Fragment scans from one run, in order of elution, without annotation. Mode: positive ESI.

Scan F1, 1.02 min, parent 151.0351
66.018 ... 81
67.020 ... 8
68.016 ... 12
68.982 ... 100
69.068 ... 1
69.983 ... 17
70.980 ... 15
82.013 ... 3
84.010 ... 1
85.942 ... 2
96.986 ... 1
108.958 ... 2
110.008 ... 44
111.009 ... 3
112.005 ... 12
113.008 ... 1

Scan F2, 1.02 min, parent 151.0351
52.004 ... 1
60.045 ... 1
66.018 ... 98
67.019 ... 9
68.016 ... 15
68.982 ... 100
69.983 ... 16
70.980 ... 18
82.015 ... 6
110.009 ... 66
111.009 ... 8
112.008 ... 12
123.076 ... 1
124.089 ... 1
136.073 ... 2

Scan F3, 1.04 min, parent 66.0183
49.998 ... 5
50.988 ... 64
51.985 ... 70
52.988 ... 8
53.018 ... 24
53.516 ... 14
54.018 ... 9
55.512 ... 6
60.511 ... 100
61.013 ... 27
61.510 ... 8
62.021 ... 6

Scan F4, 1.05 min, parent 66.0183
49.999 ... 4
50.321 ... 2
50.366 ... 2
50.989 ... 94
51.514 ... 5
51.985 ... 100
52.514 ... 8
53.018 ... 23
54.018 ... 12
55.515 ... 6
60.512 ... 60
61.010 ... 12
61.508 ... 3

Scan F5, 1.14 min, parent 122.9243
68.981 ... 11
84.956 ... 9
122.925 ... 100

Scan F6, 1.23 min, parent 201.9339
140.911 ... 4
180.317 ... 1
201.933 ... 100

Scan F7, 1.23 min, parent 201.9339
140.911 ... 1
201.934 ... 100

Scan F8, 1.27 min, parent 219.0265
151.950 ... 5
158.882 ... 1
162.956 ... 8
219.028 ... 100

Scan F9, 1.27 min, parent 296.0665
86.097 ... 2
87.097 ... 2
104.106 ... 100
149.990 ... 1
152.997 ... 5
169.987 ... 3
180.906 ... 5
193.114 ... 2
201.923 ... 11
209.005 ... 3
222.028 ... 5
224.031 ... 2
229.980 ... 2
236.996 ... 28
238.993 ... 7
239.111 ... 7
239.918 ... 5
240.122 ... 7
296.063 ... 7

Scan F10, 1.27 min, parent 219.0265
86.097 ... 3
158.889 ... 4
162.965 ... 4
219.028 ... 100

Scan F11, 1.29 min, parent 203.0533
129.134 ... 1
146.979 ... 8
203.053 ... 100

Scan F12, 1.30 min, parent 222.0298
86.096 ... 100
104.108 ... 47
104.993 ... 22
105.111 ... 14
116.989 ... 5
164.950 ... 27

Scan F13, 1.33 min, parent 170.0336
119.034 ... 1
152.019 ... 7
170.033 ... 100

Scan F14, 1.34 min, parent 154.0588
136.048 ... 33
137.044 ... 2
154.059 ... 100

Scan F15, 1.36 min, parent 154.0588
136.048 ... 54
154.058 ... 100

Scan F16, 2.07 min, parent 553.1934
76.021 ... 12
77.023 ... 2
130.048 ... 5
133.057 ... 3
137.048 ... 2
142.032 ... 2
149.025 ... 2
149.057 ... 2
162.021 ... 23
179.049 ... 100
180.051 ... 7
181.045 ... 5
231.042 ... 4
233.060 ... 13
234.058 ... 2
238.085 ... 2
245.061 ... 4
291.064 ... 3
298.053 ... 5
308.092 ... 69
309.092 ... 10
310.081 ... 7

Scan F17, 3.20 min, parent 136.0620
115.015 ... 2
136.061 ... 100

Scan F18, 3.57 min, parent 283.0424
70.068 ... 5
71.087 ... 3
83.086 ... 5
84.045 ... 2
86.006 ... 19
108.012 ... 10
109.016 ... 3
132.010 ... 39
132.041 ... 1
133.010 ... 5
134.009 ... 5
134.029 ... 4
136.063 ... 3
145.059 ... 3
152.038 ... 100
153.042 ... 4
154.035 ... 5
187.105 ... 2
212.051 ... 3
280.885 ... 2

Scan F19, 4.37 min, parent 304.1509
72.081 ... 100
73.082 ... 3
76.022 ... 7
76.038 ... 4
84.043 ... 25
85.036 ... 4
85.048 ... 3
122.072 ... 2
130.048 ... 16
131.045 ... 5
132.012 ... 2
156.065 ... 6
158.028 ... 3
162.018 ... 3
174.076 ... 18
175.109 ... 10
177.033 ... 3
179.045 ... 3
229.114 ... 2
231.043 ... 4
235.021 ... 4
288.060 ... 3

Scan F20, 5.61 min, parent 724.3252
116.071 ... 100
117.071 ... 3
126.056 ... 20
137.044 ... 5
138.055 ... 8
144.068 ... 5
159.079 ... 3
162.070 ... 2
168.067 ... 3
175.112 ... 3
186.075 ... 17
187.086 ... 3
203.103 ... 44
204.086 ... 50
205.094 ... 4
256.129 ... 2
261.086 ... 3
300.154 ... 9
318.167 ... 83
319.171 ... 17
406.177 ... 5
521.243 ... 9

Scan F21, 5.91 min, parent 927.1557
152.057 ... 1
162.079 ... 2
234.064 ... 1
252.073 ... 60
253.074 ... 9
405.179 ... 1
464.082 ... 100
465.087 ... 22
466.085 ... 4
467.083 ... 2
803.207 ... 1

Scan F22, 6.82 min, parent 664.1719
84.042 ... 7
177.037 ... 9
214.106 ... 6
248.066 ... 7
293.100 ... 28
294.096 ... 8
325.099 ... 9
437.151 ... 100
438.154 ... 12
439.154 ... 7
454.142 ... 7
512.256 ... 10
535.123 ... 18
536.119 ... 7
537.133 ... 8
548.177 ... 9
566.195 ... 96
567.197 ... 40
568.197 ... 16
589.128 ... 8
589.147 ... 7
664.164 ... 36

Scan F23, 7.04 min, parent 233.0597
58.996 ... 1
60.078 ... 2
60.948 ... 2
76.041 ... 3
99.015 ... 1
102.093 ... 1
105.001 ... 2
114.037 ... 3
115.034 ... 1
131.036 ... 3
169.061 ... 3
188.075 ... 20
189.074 ... 2
189.103 ... 2
215.047 ... 7
233.060 ... 100

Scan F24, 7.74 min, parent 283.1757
70.064 ... 17
84.081 ... 3
89.060 ... 100
90.060 ... 8
107.070 ... 3
116.073 ... 6
120.079 ... 3
127.086 ... 15
128.070 ... 4
133.085 ... 29
136.073 ... 6
147.113 ... 8
155.084 ... 8
178.116 ... 4
187.077 ... 3
199.140 ... 3
211.146 ... 3
229.152 ... 10
232.085 ... 3
248.094 ... 9
265.060 ... 7
269.144 ... 3

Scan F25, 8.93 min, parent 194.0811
76.038 ... 40
91.055 ... 8
194.082 ... 100

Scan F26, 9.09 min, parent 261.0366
58.991 ... 7
86.006 ... 8
102.037 ... 100
103.040 ... 26
112.021 ... 10
132.013 ... 40
141.047 ... 10
143.997 ... 13
146.023 ... 7
161.012 ... 9
172.039 ... 14
173.046 ... 7
187.034 ... 10
187.050 ... 10
190.000 ... 24
199.056 ... 10
215.043 ... 13
216.014 ... 9
224.028 ... 8
233.041 ... 80
234.041 ... 15
261.037 ... 33

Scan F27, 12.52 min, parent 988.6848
984.060 ... 76
985.478 ... 69
985.611 ... 77
985.923 ... 60
986.469 ... 75
986.662 ... 100
987.149 ... 78

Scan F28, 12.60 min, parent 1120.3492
1115.580 ... 71
1116.209 ... 68
1117.268 ... 75
1117.444 ... 91
1117.884 ... 86
1117.927 ... 73
1118.473 ... 74
1118.848 ... 100

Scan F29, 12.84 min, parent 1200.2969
1145.278 ... 2
1151.673 ... 2
1192.877 ... 2
1194.428 ... 2
1194.937 ... 2
1195.898 ... 2
1196.903 ... 2
1198.039 ... 3
1198.133 ... 2
1198.648 ... 2
1198.797 ... 3
1200.290 ... 100

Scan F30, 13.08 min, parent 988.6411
938.057 ... 4
948.818 ... 4
980.359 ... 4
985.988 ... 5
986.029 ... 5
986.815 ... 4
988.628 ... 100

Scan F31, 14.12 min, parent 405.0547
105.068 ... 1
106.075 ... 1
125.000 ... 1
129.050 ... 1
129.094 ... 1
131.116 ... 1
134.025 ... 1
136.073 ... 2
184.037 ... 1
186.047 ... 2
219.002 ... 4
252.967 ... 2
261.047 ... 1
262.078 ... 2
294.055 ... 2
296.040 ... 4
328.014 ... 11
328.264 ... 1
329.020 ... 6
330.007 ... 6
388.281 ... 2
405.053 ... 100

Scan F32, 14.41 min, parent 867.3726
184.074 ... 2
453.169 ... 100
454.171 ... 24
455.168 ... 12
456.169 ... 3

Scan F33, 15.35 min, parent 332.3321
58.064 ... 17
59.069 ... 5
60.047 ... 2
75.044 ... 1
79.979 ... 1
80.060 ... 2
81.071 ... 1
91.054 ... 40
92.053 ... 1
95.084 ... 2
98.981 ... 3
105.067 ... 2
109.063 ... 1
109.103 ... 2
111.117 ... 1
126.137 ... 1
153.087 ... 2
166.045 ... 2
240.266 ... 35
241.276 ... 4
242.270 ... 4
332.332 ... 100

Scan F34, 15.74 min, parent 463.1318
67.012 ... 6
73.046 ... 46
83.082 ... 5
85.026 ... 8
104.108 ... 5
121.062 ... 6
149.046 ... 18
162.101 ... 5
207.033 ... 32
208.030 ... 10
209.030 ... 14
223.064 ... 87
224.067 ... 20
225.060 ... 16
266.996 ... 16
281.052 ... 100
282.053 ... 29
283.052 ... 16
299.070 ... 6
341.018 ... 7
355.071 ... 22
356.069 ... 9

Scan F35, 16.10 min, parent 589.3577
77.041 ... 1
95.100 ... 2
103.054 ... 1
104.105 ... 2
121.065 ... 79
122.066 ... 9
123.069 ... 1
123.115 ... 1
351.241 ... 1
356.230 ... 1
467.278 ... 1
469.295 ... 7
470.295 ... 2
470.326 ... 2
471.304 ... 3
589.357 ... 100

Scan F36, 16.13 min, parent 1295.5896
659.290 ... 100
660.291 ... 31
661.298 ... 11
662.303 ... 2

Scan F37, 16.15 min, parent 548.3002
58.066 ... 2
69.030 ... 1
83.047 ... 2
83.082 ... 2
104.108 ... 1
111.043 ... 1
119.085 ... 100
120.089 ... 14
129.055 ... 4
133.065 ... 12
134.069 ... 3
135.084 ... 2
137.084 ... 1
181.102 ... 1
184.071 ... 2
229.121 ... 2
243.100 ... 2
263.128 ... 11
264.126 ... 2
307.118 ... 2
397.208 ... 2
531.278 ... 2

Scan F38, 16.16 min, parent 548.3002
85.065 ... 2
99.117 ... 1
103.052 ... 1
105.107 ... 2
111.042 ... 3
119.085 ... 100
120.089 ... 10
129.058 ... 2
133.064 ... 16
133.101 ... 1
134.068 ... 1
135.079 ... 3
199.114 ... 1
243.103 ... 1
261.107 ... 1
263.129 ... 16
264.130 ... 3
307.112 ... 1
397.197 ... 2
411.176 ... 1
531.284 ... 2
532.287 ... 2

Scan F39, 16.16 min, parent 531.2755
89.007 ... 2
103.034 ... 3
104.999 ... 4
111.043 ... 2
112.045 ... 2
117.065 ... 2
119.085 ... 100
120.088 ... 11
133.065 ... 9
133.081 ... 2
135.114 ... 2
143.019 ... 2
159.117 ... 2
173.137 ... 2
184.080 ... 2
199.104 ... 2
205.189 ... 2
263.123 ... 2
271.236 ... 2
391.307 ... 2
438.335 ... 2
493.110 ... 2

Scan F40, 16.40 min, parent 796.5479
184.071 ... 1
504.857 ... 1
737.442 ... 1
738.462 ... 1
780.546 ... 1
796.547 ... 100

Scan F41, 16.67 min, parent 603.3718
51.026 ... 1
57.066 ... 3
77.038 ... 4
91.058 ... 3
97.099 ... 2
104.105 ... 3
121.064 ... 84
122.070 ... 5
131.088 ... 2
147.118 ... 2
148.063 ... 1
155.010 ... 3
209.115 ... 2
478.280 ... 1
481.281 ... 3
483.315 ... 11
484.314 ... 4
485.313 ... 5
493.442 ... 1
567.400 ... 1
601.326 ... 1
603.371 ... 100

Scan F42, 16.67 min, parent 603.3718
71.084 ... 1
77.038 ... 2
98.985 ... 1
104.108 ... 1
121.065 ... 81
122.067 ... 6
129.118 ... 2
149.089 ... 3
155.010 ... 2
175.146 ... 2
191.139 ... 3
203.182 ... 2
259.242 ... 1
337.235 ... 1
436.458 ... 3
483.305 ... 6
483.349 ... 2
484.318 ... 3
485.319 ... 2
486.325 ... 2
591.114 ... 1
603.373 ... 100

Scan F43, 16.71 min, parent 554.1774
73.046 ... 37
147.063 ... 7
149.044 ... 4
207.032 ... 12
223.064 ... 51
224.065 ... 14
225.059 ... 13
266.999 ... 28
267.995 ... 8
268.997 ... 4
281.051 ... 41
282.055 ... 7
283.050 ... 5
297.081 ... 5
341.015 ... 8
355.071 ... 100
356.071 ... 40
357.067 ... 30
358.073 ... 8
371.101 ... 17
372.100 ... 15
373.101 ... 5

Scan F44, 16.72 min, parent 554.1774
73.046 ... 27
207.032 ... 12
209.025 ... 4
223.065 ... 50
224.062 ... 10
225.066 ... 9
267.000 ... 27
267.998 ... 8
268.996 ... 5
281.052 ... 37
282.049 ... 8
283.047 ... 5
284.043 ... 5
297.082 ... 4
341.019 ... 5
355.071 ... 100
356.071 ... 56
357.068 ... 19
358.070 ... 6
371.103 ... 12
372.101 ... 8
373.096 ... 11

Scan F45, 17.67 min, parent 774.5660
184.072 ... 4
185.078 ... 2
390.277 ... 1
454.289 ... 1
476.254 ... 1
476.281 ... 1
743.439 ... 2
756.550 ... 12
757.554 ... 6
771.754 ... 1
774.564 ... 100

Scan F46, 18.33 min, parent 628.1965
73.046 ... 30
115.072 ... 6
121.063 ... 6
147.067 ... 6
207.035 ... 5
221.083 ... 7
223.064 ... 49
224.066 ... 12
266.996 ... 18
281.048 ... 16
282.051 ... 6
297.084 ... 13
341.014 ... 18
342.017 ... 8
343.016 ... 7
355.071 ... 100
356.070 ... 43
357.068 ... 22
371.100 ... 27
372.105 ... 7
373.097 ... 10
429.092 ... 10

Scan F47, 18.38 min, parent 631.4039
73.048 ... 4
93.069 ... 2
97.103 ... 4
103.054 ... 3
121.064 ... 71
122.068 ... 4
224.060 ... 3
277.210 ... 3
282.047 ... 6
337.272 ... 6
341.011 ... 3
356.071 ... 3
357.068 ... 6
358.069 ... 3
374.106 ... 3
430.089 ... 3
432.084 ... 4
448.125 ... 2
511.343 ... 5
512.346 ... 5
513.350 ... 2
631.401 ... 100

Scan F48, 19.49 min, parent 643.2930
71.084 ... 2
83.085 ... 4
125.094 ... 3
141.105 ... 1
173.128 ... 4
177.115 ... 4
193.168 ... 1
203.177 ... 3
243.207 ... 4
283.009 ... 6
292.113 ... 3
341.165 ... 1
363.276 ... 2
433.381 ... 1
455.312 ... 3
491.307 ... 1
496.493 ... 1
643.292 ... 100

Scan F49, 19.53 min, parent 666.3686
72.081 ... 5
184.070 ... 8
197.131 ... 6
208.177 ... 5
215.145 ... 5
243.180 ... 8
251.240 ... 5
271.207 ... 18
279.111 ... 12
311.289 ... 16
335.175 ... 14
336.188 ... 9
453.119 ... 4
509.187 ... 26
510.183 ... 11
511.194 ... 4
554.321 ... 6
565.247 ... 21
566.242 ... 21
621.311 ... 100
622.312 ... 44
623.311 ... 12

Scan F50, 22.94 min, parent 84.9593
56.942 ... 5
56.964 ... 3
57.944 ... 1
67.995 ... 6
69.932 ... 2
69.995 ... 10
70.991 ... 14
73.967 ... 2
84.959 ... 100

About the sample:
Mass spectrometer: 6545 Q-TOF LC/MS
Sample: run type: pooled QC
Study: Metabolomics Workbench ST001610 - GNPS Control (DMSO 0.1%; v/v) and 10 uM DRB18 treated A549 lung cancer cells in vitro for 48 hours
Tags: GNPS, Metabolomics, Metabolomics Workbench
